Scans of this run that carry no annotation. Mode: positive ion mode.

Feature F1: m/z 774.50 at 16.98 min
184.073 -- 40,
483.253 -- 6,
499.229 -- 18,
520.333 -- 6,
542.322 -- 14,
558.296 -- 100,
559.291 -- 38,
560.293 -- 19,
582.288 -- 24,
583.294 -- 8,
752.494 -- 8,
754.430 -- 7,
756.520 -- 7,
756.555 -- 11,
757.446 -- 6,
757.536 -- 13,
758.227 -- 18,
758.564 -- 14,
759.230 -- 9,
760.216 -- 13,
760.580 -- 34,
761.602 -- 16,
762.553 -- 8,
764.135 -- 7,
766.104 -- 6,
767.144 -- 9,
768.115 -- 7,
768.594 -- 7

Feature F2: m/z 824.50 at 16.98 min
104.105 -- 4,
184.072 -- 9,
483.243 -- 4,
499.216 -- 15,
520.335 -- 16,
521.337 -- 6,
523.220 -- 4,
542.318 -- 34,
543.326 -- 6,
544.335 -- 11,
558.294 -- 100,
559.295 -- 39,
560.302 -- 12,
561.297 -- 7,
566.321 -- 8,
582.291 -- 26,
583.303 -- 5,
803.426 -- 7,
806.572 -- 22,
807.561 -- 13,
808.122 -- 6,
808.575 -- 6,
809.571 -- 6,
810.591 -- 10,
811.454 -- 4,
812.603 -- 4,
817.468 -- 4,
817.976 -- 5

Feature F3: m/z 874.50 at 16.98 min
104.106 -- 3,
499.223 -- 7,
500.229 -- 2,
501.227 -- 2,
520.335 -- 7,
523.226 -- 3,
542.320 -- 33,
543.322 -- 9,
544.327 -- 2,
558.292 -- 100,
559.294 -- 38,
560.292 -- 11,
561.301 -- 4,
566.321 -- 8,
567.332 -- 2,
582.291 -- 24,
583.297 -- 9,
584.293 -- 3,
616.177 -- 2,
852.639 -- 2,
858.064 -- 4,
858.464 -- 4,
858.567 -- 3,
861.437 -- 2,
862.401 -- 2,
866.060 -- 2,
868.056 -- 2,
871.513 -- 7

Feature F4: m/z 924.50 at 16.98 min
499.225 -- 8,
500.226 -- 3,
520.343 -- 7,
523.214 -- 4,
542.324 -- 19,
543.318 -- 5,
544.337 -- 4,
558.300 -- 100,
559.301 -- 33,
560.298 -- 12,
566.321 -- 4,
582.292 -- 29,
583.299 -- 8,
584.297 -- 4,
632.223 -- 4,
808.091 -- 3,
905.551 -- 3,
911.993 -- 3,
912.996 -- 5,
913.992 -- 7,
914.974 -- 3,
915.966 -- 5,
916.564 -- 3,
916.978 -- 6,
917.987 -- 3,
919.590 -- 5,
920.005 -- 4,
922.061 -- 4

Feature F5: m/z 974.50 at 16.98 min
499.222 -- 8,
500.219 -- 4,
520.338 -- 31,
521.350 -- 6,
523.229 -- 3,
542.323 -- 22,
543.333 -- 6,
544.345 -- 4,
558.298 -- 100,
559.300 -- 48,
560.297 -- 21,
561.305 -- 4,
566.319 -- 11,
567.333 -- 3,
582.295 -- 28,
583.298 -- 9,
584.303 -- 6,
606.284 -- 4,
951.668 -- 4,
953.975 -- 4,
955.625 -- 4,
956.673 -- 3,
959.563 -- 5,
965.480 -- 4,
969.927 -- 4,
971.930 -- 4,
972.084 -- 4,
972.597 -- 4

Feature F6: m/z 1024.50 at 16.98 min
104.109 -- 4,
184.076 -- 3,
502.324 -- 6,
520.343 -- 100,
521.347 -- 38,
522.346 -- 7,
542.328 -- 11,
543.334 -- 3,
544.343 -- 9,
545.341 -- 3,
558.297 -- 62,
559.303 -- 22,
560.297 -- 9,
561.288 -- 3,
566.313 -- 3,
582.295 -- 23,
583.306 -- 7,
584.304 -- 4,
623.442 -- 11,
1001.669 -- 3,
1003.500 -- 3,
1004.411 -- 3,
1007.555 -- 3,
1013.632 -- 4,
1015.661 -- 8,
1019.621 -- 4,
1021.631 -- 6,
1022.631 -- 5

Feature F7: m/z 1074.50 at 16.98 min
104.108 -- 2,
499.225 -- 3,
520.343 -- 9,
521.346 -- 3,
542.325 -- 9,
543.328 -- 3,
544.340 -- 8,
545.349 -- 3,
558.298 -- 33,
559.301 -- 12,
560.299 -- 6,
566.321 -- 3,
582.293 -- 7,
583.308 -- 2,
623.450 -- 2,
1051.174 -- 3,
1051.671 -- 2,
1059.604 -- 2,
1060.613 -- 2,
1061.660 -- 44,
1062.660 -- 30,
1063.156 -- 3,
1063.673 -- 100,
1064.160 -- 2,
1064.679 -- 51,
1065.683 -- 23,
1066.685 -- 6,
1067.677 -- 2

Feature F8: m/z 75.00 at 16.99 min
51.024 -- 3,
52.030 -- 3,
53.001 -- 13,
53.039 -- 4,
54.000 -- 2,
55.055 -- 6,
56.050 -- 1,
57.033 -- 2,
57.055 -- 3,
58.035 -- 6,
58.864 -- 3,
58.997 -- 5,
59.050 -- 100,
60.050 -- 10,
60.080 -- 2,
61.025 -- 14,
61.047 -- 2,
65.037 -- 5,
69.043 -- 16,
70.050 -- 4,
70.065 -- 3,
72.048 -- 2,
72.079 -- 2

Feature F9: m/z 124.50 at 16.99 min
58.064 -- 35,
59.048 -- 29,
59.072 -- 18,
60.047 -- 5,
65.037 -- 9,
67.055 -- 3,
70.067 -- 5,
72.080 -- 7,
73.065 -- 14,
77.040 -- 3,
79.052 -- 4,
86.096 -- 6,
89.059 -- 3,
91.056 -- 9,
93.032 -- 3,
93.062 -- 4,
100.076 -- 4,
104.103 -- 3,
107.074 -- 7,
110.058 -- 4,
114.091 -- 9,
115.055 -- 8,
117.062 -- 5,
118.085 -- 100,
119.090 -- 9,
120.064 -- 9,
121.032 -- 14,
122.095 -- 12

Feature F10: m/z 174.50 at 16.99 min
59.051 -- 12,
84.080 -- 12,
91.057 -- 10,
102.093 -- 11,
105.072 -- 12,
107.050 -- 15,
117.061 -- 12,
127.065 -- 12,
129.075 -- 12,
133.067 -- 21,
135.046 -- 36,
135.103 -- 19,
149.024 -- 64,
151.111 -- 14,
152.143 -- 19,
158.093 -- 15,
158.155 -- 100,
159.075 -- 18,
159.162 -- 14,
161.097 -- 18,
162.121 -- 12,
163.041 -- 27,
165.080 -- 10,
165.134 -- 11,
168.141 -- 10,
170.097 -- 22,
171.151 -- 14,
172.106 -- 10

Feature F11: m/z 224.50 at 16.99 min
67.054 -- 18,
77.039 -- 14,
81.071 -- 13,
91.055 -- 25,
93.071 -- 21,
127.076 -- 12,
129.068 -- 13,
133.103 -- 18,
141.002 -- 18,
145.102 -- 16,
147.123 -- 12,
149.025 -- 100,
157.090 -- 12,
159.066 -- 28,
161.101 -- 15,
165.059 -- 28,
173.081 -- 13,
177.057 -- 20,
177.129 -- 14,
178.127 -- 15,
179.080 -- 12,
205.158 -- 44,
207.168 -- 16,
213.170 -- 15,
214.091 -- 12,
217.106 -- 12,
219.176 -- 21,
222.113 -- 25

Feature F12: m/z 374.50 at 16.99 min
59.048 -- 26,
103.074 -- 24,
115.108 -- 9,
129.051 -- 11,
135.102 -- 9,
149.021 -- 49,
167.029 -- 11,
173.150 -- 30,
175.130 -- 22,
199.920 -- 16,
221.115 -- 10,
268.986 -- 10,
319.238 -- 12,
341.084 -- 18,
351.201 -- 12,
352.238 -- 12,
354.285 -- 16,
355.069 -- 22,
355.246 -- 28,
357.275 -- 44,
358.281 -- 19,
359.226 -- 9,
365.284 -- 100,
366.292 -- 29,
367.190 -- 10,
369.283 -- 24,
371.302 -- 9,
372.309 -- 37

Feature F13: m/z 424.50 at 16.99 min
159.118 -- 9,
185.124 -- 8,
221.161 -- 9,
319.245 -- 10,
337.255 -- 48,
338.252 -- 8,
339.266 -- 14,
355.266 -- 89,
356.270 -- 33,
357.280 -- 100,
358.282 -- 26,
369.279 -- 38,
370.281 -- 11,
371.293 -- 8,
373.277 -- 52,
374.282 -- 18,
375.290 -- 10,
385.272 -- 11,
387.295 -- 18,
395.296 -- 14,
403.252 -- 22,
404.251 -- 10,
405.308 -- 9,
408.311 -- 69,
409.314 -- 21,
410.332 -- 16,
412.210 -- 11,
422.329 -- 12

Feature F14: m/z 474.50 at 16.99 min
104.106 -- 14,
147.066 -- 18,
184.074 -- 76,
207.034 -- 13,
221.085 -- 12,
295.101 -- 12,
306.281 -- 10,
337.276 -- 100,
338.279 -- 22,
341.022 -- 40,
342.018 -- 20,
343.023 -- 14,
369.126 -- 18,
371.116 -- 11,
395.296 -- 19,
429.093 -- 29,
430.090 -- 11,
431.094 -- 11,
445.121 -- 40,
446.123 -- 16,
457.240 -- 11,
459.270 -- 12,
460.169 -- 10,
460.278 -- 47,
461.269 -- 21,
468.347 -- 30,
469.347 -- 12,
470.341 -- 10

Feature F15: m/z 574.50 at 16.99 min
86.097 -- 4,
104.107 -- 26,
105.111 -- 2,
184.074 -- 11,
499.224 -- 64,
500.228 -- 21,
501.223 -- 11,
502.227 -- 3,
507.249 -- 9,
508.253 -- 3,
520.341 -- 12,
521.341 -- 3,
523.225 -- 24,
524.230 -- 8,
525.225 -- 3,
550.331 -- 3,
551.333 -- 2,
557.277 -- 2,
558.295 -- 100,
559.300 -- 65,
560.297 -- 42,
561.300 -- 11,
562.301 -- 3,
566.323 -- 19,
567.327 -- 7,
568.340 -- 34,
569.343 -- 13,
570.346 -- 3

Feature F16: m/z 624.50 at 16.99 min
104.105 -- 8,
184.073 -- 6,
221.084 -- 6,
355.070 -- 21,
356.065 -- 6,
357.068 -- 5,
483.246 -- 11,
499.223 -- 22,
520.334 -- 9,
542.319 -- 25,
543.330 -- 8,
544.339 -- 32,
545.344 -- 10,
547.227 -- 7,
558.296 -- 100,
559.293 -- 33,
560.293 -- 12,
566.320 -- 8,
582.294 -- 5,
606.293 -- 41,
607.298 -- 23,
608.296 -- 10,
610.184 -- 27,
611.181 -- 18,
612.176 -- 14,
616.175 -- 41,
616.343 -- 8,
617.178 -- 16

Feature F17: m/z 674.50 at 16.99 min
104.108 -- 9,
184.074 -- 14,
341.020 -- 11,
429.092 -- 15,
483.263 -- 9,
499.227 -- 23,
520.348 -- 15,
523.223 -- 18,
542.329 -- 21,
543.329 -- 9,
544.334 -- 12,
558.298 -- 100,
559.302 -- 32,
560.296 -- 12,
582.294 -- 93,
583.304 -- 37,
584.298 -- 13,
616.176 -- 43,
617.177 -- 14,
652.413 -- 9,
655.287 -- 14,
656.227 -- 25,
657.327 -- 9,
658.229 -- 12,
661.401 -- 9,
664.419 -- 9,
666.370 -- 13,
670.328 -- 10

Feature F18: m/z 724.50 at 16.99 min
104.106 -- 7,
184.072 -- 64,
484.277 -- 5,
499.215 -- 12,
501.226 -- 5,
520.334 -- 7,
542.318 -- 5,
558.292 -- 100,
559.298 -- 48,
560.300 -- 13,
566.315 -- 7,
582.292 -- 48,
583.298 -- 9,
584.301 -- 5,
656.139 -- 6,
682.464 -- 5,
703.572 -- 83,
704.573 -- 48,
705.574 -- 10,
706.145 -- 5,
706.361 -- 6,
706.592 -- 5,
707.175 -- 6,
708.162 -- 9,
711.397 -- 6,
714.182 -- 5,
715.362 -- 5,
718.282 -- 7

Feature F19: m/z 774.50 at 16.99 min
104.105 -- 6,
184.072 -- 27,
499.219 -- 14,
500.226 -- 4,
520.336 -- 6,
523.221 -- 4,
542.319 -- 13,
558.294 -- 100,
559.292 -- 29,
560.294 -- 8,
582.294 -- 22,
583.303 -- 8,
745.474 -- 5,
752.122 -- 5,
756.554 -- 10,
757.544 -- 7,
758.222 -- 14,
758.548 -- 8,
759.219 -- 11,
759.579 -- 4,
760.214 -- 9,
760.579 -- 23,
761.586 -- 12,
762.570 -- 5,
764.123 -- 8,
766.120 -- 8,
768.613 -- 4,
769.510 -- 7

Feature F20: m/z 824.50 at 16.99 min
104.105 -- 6,
184.072 -- 10,
499.218 -- 8,
520.341 -- 25,
521.335 -- 10,
542.322 -- 20,
543.322 -- 6,
544.342 -- 8,
558.295 -- 100,
559.297 -- 31,
560.297 -- 17,
561.294 -- 4,
566.320 -- 4,
582.295 -- 27,
583.293 -- 9,
801.456 -- 3,
805.531 -- 3,
806.055 -- 7,
806.567 -- 24,
807.575 -- 13,
808.571 -- 9,
809.432 -- 3,
810.596 -- 7,
811.606 -- 6,
815.341 -- 4,
820.480 -- 3,
821.519 -- 4,
822.537 -- 6

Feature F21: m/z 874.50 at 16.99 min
104.106 -- 3,
483.249 -- 3,
499.220 -- 8,
520.339 -- 7,
542.320 -- 25,
543.318 -- 9,
544.332 -- 4,
558.294 -- 100,
559.293 -- 30,
560.294 -- 14,
561.296 -- 6,
566.321 -- 5,
567.316 -- 4,
582.296 -- 29,
583.301 -- 9,
584.300 -- 4,
766.119 -- 2,
851.519 -- 2,
854.478 -- 3,
855.484 -- 3,
858.463 -- 3,
859.535 -- 2,
860.462 -- 7,
863.433 -- 2,
864.052 -- 4,
867.507 -- 2,
868.483 -- 5,
872.063 -- 3

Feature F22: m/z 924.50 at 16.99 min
104.108 -- 3,
499.229 -- 8,
520.341 -- 12,
521.352 -- 4,
523.225 -- 3,
542.320 -- 31,
543.330 -- 9,
544.328 -- 5,
558.299 -- 100,
559.303 -- 29,
560.297 -- 12,
566.346 -- 3,
582.295 -- 20,
583.302 -- 7,
584.302 -- 3,
606.300 -- 4,
904.544 -- 3,
910.527 -- 3,
911.557 -- 3,
911.993 -- 6,
912.566 -- 3,
913.474 -- 4,
913.998 -- 9,
915.519 -- 4,
915.996 -- 3,
916.521 -- 7,
917.984 -- 5,
922.413 -- 3

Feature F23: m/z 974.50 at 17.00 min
499.221 -- 6,
520.342 -- 26,
521.344 -- 8,
542.322 -- 20,
543.329 -- 5,
544.337 -- 8,
545.335 -- 3,
558.297 -- 100,
559.299 -- 35,
560.301 -- 17,
566.322 -- 10,
568.350 -- 3,
582.299 -- 30,
583.295 -- 11,
584.295 -- 4,
606.300 -- 4,
950.585 -- 3,
951.979 -- 4,
953.998 -- 4,
955.598 -- 3,
955.982 -- 3,
956.129 -- 3,
957.687 -- 3,
963.494 -- 3,
965.616 -- 4,
969.477 -- 3,
971.582 -- 3,
971.968 -- 5

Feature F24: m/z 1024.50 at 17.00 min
104.105 -- 3,
499.219 -- 4,
502.331 -- 5,
520.336 -- 100,
521.339 -- 34,
522.345 -- 7,
523.221 -- 3,
542.321 -- 8,
543.329 -- 3,
544.338 -- 7,
558.295 -- 61,
559.300 -- 20,
560.294 -- 10,
566.306 -- 2,
582.291 -- 18,
583.305 -- 5,
584.299 -- 3,
623.436 -- 11,
632.238 -- 3,
1008.143 -- 2,
1008.594 -- 3,
1009.581 -- 2,
1013.931 -- 2,
1015.678 -- 3,
1018.610 -- 3,
1020.565 -- 3,
1021.621 -- 5,
1022.620 -- 5

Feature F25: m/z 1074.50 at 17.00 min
499.218 -- 4,
520.333 -- 9,
521.338 -- 3,
542.320 -- 10,
543.325 -- 3,
544.336 -- 12,
545.337 -- 3,
558.294 -- 37,
559.298 -- 15,
560.293 -- 6,
566.318 -- 4,
582.296 -- 8,
583.298 -- 2,
623.436 -- 2,
1039.678 -- 2,
1051.161 -- 2,
1051.667 -- 2,
1057.552 -- 2,
1058.667 -- 2,
1060.619 -- 2,
1061.656 -- 42,
1062.655 -- 33,
1063.154 -- 2,
1063.672 -- 100,
1064.680 -- 59,
1065.667 -- 25,
1066.678 -- 8,
1067.681 -- 3

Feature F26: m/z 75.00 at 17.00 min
50.013 -- 1,
51.024 -- 3,
53.003 -- 9,
53.038 -- 4,
55.053 -- 5,
56.048 -- 6,
58.065 -- 3,
58.865 -- 2,
59.049 -- 100,
60.049 -- 7,
60.080 -- 9,
61.039 -- 9,
65.038 -- 3,
68.046 -- 1,
69.045 -- 21,
70.065 -- 6,
72.042 -- 2,
72.081 -- 4,
73.067 -- 1

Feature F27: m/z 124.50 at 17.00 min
57.067 -- 6,
58.067 -- 72,
59.051 -- 43,
59.073 -- 16,
60.051 -- 7,
65.040 -- 26,
70.065 -- 10,
72.046 -- 5,
72.083 -- 10,
73.066 -- 23,
77.039 -- 7,
91.056 -- 6,
93.035 -- 7,
93.056 -- 6,
103.056 -- 8,
106.064 -- 5,
108.082 -- 8,
109.016 -- 13,
109.077 -- 6,
113.098 -- 6,
114.096 -- 7,
115.051 -- 5,
117.068 -- 5,
118.088 -- 100,
119.090 -- 9,
120.082 -- 7,
121.030 -- 17,
122.098 -- 11

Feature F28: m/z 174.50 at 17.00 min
57.070 -- 21,
59.051 -- 17,
73.066 -- 16,
77.038 -- 18,
89.062 -- 20,
91.054 -- 25,
93.068 -- 16,
102.094 -- 26,
105.070 -- 27,
107.047 -- 19,
115.056 -- 29,
118.088 -- 18,
121.032 -- 21,
128.060 -- 20,
131.073 -- 18,
133.066 -- 17,
135.045 -- 68,
149.024 -- 79,
156.077 -- 16,
157.089 -- 21,
158.094 -- 53,
158.155 -- 100,
162.116 -- 52,
163.042 -- 18,
164.140 -- 16,
168.076 -- 18,
170.096 -- 15,
171.149 -- 19

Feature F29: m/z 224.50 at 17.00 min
69.071 -- 13,
73.066 -- 23,
77.040 -- 13,
93.070 -- 21,
95.086 -- 18,
119.051 -- 12,
129.073 -- 18,
133.102 -- 12,
141.001 -- 13,
149.025 -- 100,
150.029 -- 17,
155.073 -- 13,
158.028 -- 13,
159.067 -- 39,
165.058 -- 27,
177.057 -- 14,
179.103 -- 13,
183.107 -- 14,
199.130 -- 16,
205.159 -- 53,
206.167 -- 16,
207.032 -- 18,
207.163 -- 18,
214.091 -- 16,
214.256 -- 16,
217.112 -- 25,
219.175 -- 23,
220.184 -- 29

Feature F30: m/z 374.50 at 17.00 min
59.049 -- 36,
103.074 -- 25,
119.050 -- 28,
129.056 -- 15,
133.089 -- 16,
135.112 -- 22,
149.025 -- 61,
173.154 -- 27,
175.131 -- 28,
221.120 -- 16,
267.000 -- 14,
301.219 -- 15,
317.299 -- 14,
341.097 -- 16,
353.224 -- 18,
354.283 -- 49,
355.079 -- 19,
355.221 -- 23,
355.270 -- 30,
356.259 -- 18,
357.284 -- 45,
362.212 -- 15,
365.168 -- 23,
365.291 -- 100,
366.292 -- 30,
369.278 -- 22,
370.284 -- 15,
372.316 -- 63

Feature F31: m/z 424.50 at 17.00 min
207.029 -- 8,
319.243 -- 11,
337.250 -- 38,
338.258 -- 11,
339.265 -- 15,
355.266 -- 93,
356.268 -- 24,
357.281 -- 100,
358.280 -- 20,
369.285 -- 33,
370.281 -- 14,
373.273 -- 59,
374.276 -- 19,
375.290 -- 22,
385.275 -- 12,
387.289 -- 20,
395.306 -- 10,
403.243 -- 21,
404.259 -- 13,
408.311 -- 78,
409.312 -- 24,
410.316 -- 16,
411.326 -- 8,
413.258 -- 8,
413.298 -- 10,
415.292 -- 10,
416.281 -- 8,
422.329 -- 23

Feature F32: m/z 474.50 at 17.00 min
104.107 -- 25,
147.067 -- 16,
184.074 -- 73,
207.033 -- 13,
221.083 -- 18,
295.109 -- 11,
337.276 -- 100,
338.278 -- 20,
341.019 -- 44,
342.022 -- 17,
369.127 -- 20,
395.293 -- 58,
396.295 -- 11,
413.305 -- 32,
429.087 -- 25,
445.122 -- 40,
446.122 -- 19,
447.122 -- 15,
453.228 -- 15,
460.285 -- 39,
461.264 -- 24,
461.303 -- 14,
462.153 -- 13,
462.279 -- 18,
466.350 -- 24,
467.355 -- 18,
468.349 -- 63,
469.345 -- 23

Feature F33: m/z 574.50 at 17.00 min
86.098 -- 4,
104.108 -- 29,
105.112 -- 2,
184.075 -- 11,
499.226 -- 61,
500.230 -- 22,
501.226 -- 10,
502.232 -- 2,
507.253 -- 9,
508.253 -- 3,
520.345 -- 11,
521.342 -- 4,
523.227 -- 22,
524.231 -- 7,
525.232 -- 2,
550.333 -- 3,
556.523 -- 2,
557.279 -- 3,
558.298 -- 100,
559.303 -- 68,
560.302 -- 42,
561.303 -- 14,
562.299 -- 3,
566.327 -- 20,
567.329 -- 9,
568.342 -- 35,
569.347 -- 14,
570.346 -- 3

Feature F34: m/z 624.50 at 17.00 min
104.108 -- 14,
355.074 -- 22,
356.070 -- 8,
483.247 -- 13,
499.222 -- 19,
520.340 -- 8,
542.319 -- 32,
543.332 -- 9,
544.336 -- 34,
545.341 -- 9,
547.225 -- 10,
558.299 -- 100,
559.303 -- 37,
560.300 -- 17,
566.325 -- 12,
582.306 -- 8,
606.298 -- 47,
607.297 -- 20,
608.308 -- 9,
610.187 -- 31,
611.184 -- 22,
612.180 -- 19,
613.196 -- 8,
614.183 -- 8,
616.178 -- 41,
616.250 -- 12,
616.345 -- 8,
617.182 -- 20

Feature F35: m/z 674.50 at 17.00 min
104.111 -- 7,
184.073 -- 11,
341.021 -- 11,
429.090 -- 21,
430.090 -- 7,
431.086 -- 7,
483.256 -- 9,
499.221 -- 13,
520.348 -- 13,
523.231 -- 18,
542.322 -- 24,
544.349 -- 9,
558.301 -- 100,
559.304 -- 32,
560.307 -- 14,
582.298 -- 64,
583.307 -- 20,
584.297 -- 8,
616.176 -- 35,
617.195 -- 12,
654.316 -- 7,
655.136 -- 12,
656.236 -- 13,
657.342 -- 7,
658.239 -- 8,
661.304 -- 7,
671.304 -- 9,
674.497 -- 7

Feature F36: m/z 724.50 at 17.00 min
104.106 -- 9,
184.073 -- 66,
185.078 -- 7,
499.222 -- 16,
520.344 -- 8,
523.224 -- 6,
542.315 -- 13,
558.296 -- 100,
558.521 -- 8,
559.295 -- 45,
560.302 -- 14,
566.322 -- 6,
582.296 -- 53,
583.311 -- 10,
584.304 -- 11,
701.159 -- 8,
701.380 -- 13,
702.218 -- 8,
703.576 -- 91,
704.578 -- 53,
705.580 -- 7,
706.163 -- 7,
707.457 -- 6,
708.162 -- 11,
710.394 -- 10,
711.425 -- 8,
716.182 -- 6,
717.224 -- 6

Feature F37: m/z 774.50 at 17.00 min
104.106 -- 6,
184.074 -- 38,
499.221 -- 16,
503.105 -- 6,
520.346 -- 8,
523.224 -- 10,
542.322 -- 20,
543.335 -- 7,
558.294 -- 100,
559.298 -- 36,
560.297 -- 13,
582.292 -- 19,
584.284 -- 9,
756.539 -- 6,
757.571 -- 10,
758.211 -- 17,
758.575 -- 11,
759.219 -- 11,
759.569 -- 9,
760.225 -- 10,
760.582 -- 33,
761.222 -- 7,
761.588 -- 14,
762.224 -- 9,
763.488 -- 17,
764.122 -- 8,
766.116 -- 6,
769.464 -- 7

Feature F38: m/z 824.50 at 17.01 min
104.108 -- 6,
184.075 -- 11,
499.226 -- 12,
520.341 -- 9,
521.338 -- 4,
542.317 -- 25,
543.325 -- 7,
558.299 -- 100,
559.299 -- 38,
560.304 -- 11,
566.327 -- 8,
582.296 -- 25,
583.300 -- 13,
584.298 -- 4,
616.198 -- 4,
804.137 -- 4,
806.576 -- 22,
807.571 -- 14,
808.535 -- 4,
808.590 -- 4,
809.102 -- 8,
810.597 -- 11,
811.614 -- 4,
812.422 -- 4,
813.385 -- 4,
815.559 -- 3,
819.476 -- 4,
822.548 -- 7

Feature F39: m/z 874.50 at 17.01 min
499.224 -- 14,
500.223 -- 3,
520.325 -- 4,
523.226 -- 4,
542.321 -- 18,
543.324 -- 7,
558.299 -- 100,
559.300 -- 29,
560.300 -- 13,
566.320 -- 8,
567.330 -- 3,
582.296 -- 31,
583.309 -- 13,
584.298 -- 5,
616.183 -- 3,
678.390 -- 5,
790.340 -- 5,
850.545 -- 6,
852.534 -- 3,
854.561 -- 6,
857.042 -- 5,
858.448 -- 5,
860.010 -- 4,
861.521 -- 4,
862.414 -- 5,
863.477 -- 4,
870.361 -- 5,
870.435 -- 4

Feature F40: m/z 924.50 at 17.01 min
499.228 -- 8,
520.340 -- 15,
521.343 -- 3,
542.323 -- 28,
543.332 -- 8,
544.339 -- 6,
558.301 -- 100,
559.303 -- 38,
560.301 -- 15,
566.322 -- 5,
582.298 -- 25,
583.304 -- 6,
584.302 -- 5,
585.298 -- 3,
902.274 -- 4,
904.497 -- 5,
907.292 -- 5,
908.264 -- 9,
909.511 -- 5,
910.281 -- 4,
913.992 -- 5,
914.848 -- 4,
914.990 -- 4,
915.567 -- 6,
916.013 -- 4,
917.029 -- 3,
922.013 -- 5,
922.493 -- 4

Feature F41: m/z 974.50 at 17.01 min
499.225 -- 9,
520.338 -- 24,
521.347 -- 8,
523.222 -- 4,
542.319 -- 27,
543.332 -- 12,
544.344 -- 4,
558.294 -- 100,
559.298 -- 41,
560.293 -- 12,
561.294 -- 4,
566.320 -- 10,
582.294 -- 27,
583.302 -- 12,
584.287 -- 7,
590.289 -- 3,
606.295 -- 3,
694.349 -- 4,
952.558 -- 4,
955.941 -- 5,
957.452 -- 3,
960.549 -- 4,
964.229 -- 4,
966.021 -- 6,
969.437 -- 6,
969.654 -- 5,
970.551 -- 4,
972.599 -- 5

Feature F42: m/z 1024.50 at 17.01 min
184.074 -- 4,
499.233 -- 7,
502.332 -- 5,
520.343 -- 100,
521.344 -- 38,
522.351 -- 8,
542.325 -- 18,
544.338 -- 11,
558.299 -- 81,
559.298 -- 28,
560.302 -- 14,
561.296 -- 4,
562.281 -- 4,
566.330 -- 7,
582.294 -- 29,
583.300 -- 9,
584.297 -- 5,
623.451 -- 7,
624.456 -- 5,
1003.372 -- 4,
1003.625 -- 4,
1006.599 -- 5,
1007.619 -- 9,
1014.544 -- 5,
1015.623 -- 7,
1020.473 -- 4,
1021.648 -- 6,
1022.607 -- 5

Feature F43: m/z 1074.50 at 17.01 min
499.221 -- 3,
520.347 -- 7,
521.347 -- 2,
542.323 -- 10,
543.326 -- 4,
544.340 -- 8,
545.345 -- 2,
558.298 -- 40,
559.302 -- 14,
560.302 -- 5,
566.324 -- 3,
582.298 -- 10,
583.305 -- 4,
1050.679 -- 2,
1051.165 -- 3,
1051.664 -- 2,
1059.563 -- 2,
1060.622 -- 2,
1061.661 -- 48,
1062.663 -- 31,
1063.162 -- 2,
1063.677 -- 100,
1064.174 -- 2,
1064.679 -- 63,
1065.685 -- 24,
1066.689 -- 8,
1068.642 -- 3,
1069.226 -- 2

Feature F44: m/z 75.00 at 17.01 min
51.023 -- 9,
53.003 -- 15,
53.040 -- 9,
54.004 -- 4,
56.047 -- 2,
59.050 -- 100,
60.055 -- 16,
60.082 -- 5,
61.030 -- 3,
65.039 -- 4,
69.044 -- 25,
70.069 -- 12,
72.080 -- 5

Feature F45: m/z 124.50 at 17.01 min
53.040 -- 4,
55.019 -- 4,
55.057 -- 6,
58.067 -- 58,
59.051 -- 30,
59.074 -- 20,
65.040 -- 14,
68.048 -- 4,
70.068 -- 5,
72.082 -- 11,
73.066 -- 18,
77.040 -- 5,
78.033 -- 5,
80.052 -- 4,
89.060 -- 5,
91.053 -- 8,
93.037 -- 9,
107.073 -- 11,
108.082 -- 6,
109.012 -- 4,
109.083 -- 4,
114.095 -- 11,
118.088 -- 100,
119.091 -- 9,
120.085 -- 7,
121.031 -- 11,
121.092 -- 4,
122.100 -- 7

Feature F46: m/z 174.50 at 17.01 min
55.056 -- 12,
57.070 -- 11,
73.066 -- 19,
91.056 -- 13,
93.073 -- 16,
95.085 -- 15,
102.093 -- 12,
105.069 -- 12,
107.050 -- 19,
115.054 -- 15,
121.031 -- 11,
128.063 -- 11,
133.063 -- 17,
133.098 -- 14,
135.045 -- 44,
135.097 -- 13,
136.043 -- 11,
141.069 -- 11,
149.025 -- 48,
150.031 -- 22,
156.080 -- 13,
158.098 -- 23,
158.155 -- 100,
159.069 -- 16,
159.158 -- 18,
161.099 -- 19,
162.115 -- 12,
163.040 -- 17

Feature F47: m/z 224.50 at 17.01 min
73.065 -- 18,
77.038 -- 21,
79.056 -- 17,
91.054 -- 26,
93.068 -- 17,
116.052 -- 20,
129.068 -- 19,
141.001 -- 21,
145.097 -- 18,
147.114 -- 17,
149.022 -- 100,
150.026 -- 20,
155.072 -- 22,
158.028 -- 17,
159.065 -- 33,
161.102 -- 17,
165.051 -- 41,
166.064 -- 17,
177.053 -- 26,
177.124 -- 35,
203.142 -- 33,
205.159 -- 69,
207.157 -- 23,
211.127 -- 19,
214.164 -- 17,
219.174 -- 29,
220.182 -- 22,
222.114 -- 18

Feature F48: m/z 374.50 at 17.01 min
59.050 -- 40,
103.076 -- 58,
104.080 -- 15,
119.051 -- 18,
129.055 -- 17,
135.113 -- 15,
149.025 -- 96,
173.156 -- 36,
175.135 -- 39,
199.928 -- 23,
219.109 -- 18,
231.197 -- 21,
249.185 -- 18,
341.104 -- 27,
354.289 -- 60,
355.078 -- 24,
355.236 -- 21,
355.293 -- 36,
356.084 -- 16,
357.283 -- 57,
358.291 -- 22,
365.164 -- 20,
365.290 -- 100,
366.291 -- 55,
368.306 -- 16,
371.109 -- 15,
371.239 -- 42,
372.315 -- 40

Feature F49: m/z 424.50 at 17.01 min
133.098 -- 13,
149.024 -- 10,
184.079 -- 9,
185.118 -- 10,
319.249 -- 11,
337.253 -- 40,
338.255 -- 9,
355.261 -- 98,
356.267 -- 29,
357.280 -- 100,
358.285 -- 23,
369.279 -- 21,
370.285 -- 10,
373.272 -- 53,
374.271 -- 13,
375.287 -- 10,
385.275 -- 12,
387.172 -- 9,
387.286 -- 24,
388.297 -- 12,
395.291 -- 11,
403.248 -- 20,
405.240 -- 12,
408.309 -- 67,
409.311 -- 11,
410.326 -- 15,
413.328 -- 10,
422.331 -- 25

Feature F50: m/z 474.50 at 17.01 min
104.106 -- 21,
147.064 -- 15,
184.074 -- 71,
221.086 -- 15,
295.108 -- 14,
337.275 -- 94,
338.277 -- 21,
341.019 -- 42,
342.017 -- 14,
395.293 -- 96,
396.299 -- 27,
413.307 -- 68,
414.312 -- 14,
429.094 -- 33,
430.095 -- 12,
445.120 -- 54,
446.114 -- 22,
447.117 -- 14,
460.291 -- 22,
461.281 -- 44,
465.344 -- 12,
466.357 -- 48,
467.352 -- 18,
468.242 -- 15,
468.346 -- 100,
469.352 -- 34,
470.355 -- 17,
471.276 -- 11

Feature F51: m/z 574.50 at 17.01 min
86.098 -- 4,
104.108 -- 24,
105.113 -- 2,
184.076 -- 11,
499.226 -- 54,
500.231 -- 22,
501.227 -- 10,
502.231 -- 3,
507.253 -- 9,
508.256 -- 3,
520.345 -- 21,
521.346 -- 7,
523.229 -- 19,
524.231 -- 8,
525.227 -- 3,
550.326 -- 3,
556.545 -- 2,
557.282 -- 2,
558.298 -- 100,
559.302 -- 68,
560.300 -- 39,
561.303 -- 10,
562.310 -- 4,
566.329 -- 17,
567.328 -- 6,
568.344 -- 30,
569.347 -- 13,
570.353 -- 3

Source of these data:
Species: Homo sapiens
Acquired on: TripleTOF 5600+
Material: serum
Method: SWATH positive mode
Clinical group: NASH without carcinoma
Title: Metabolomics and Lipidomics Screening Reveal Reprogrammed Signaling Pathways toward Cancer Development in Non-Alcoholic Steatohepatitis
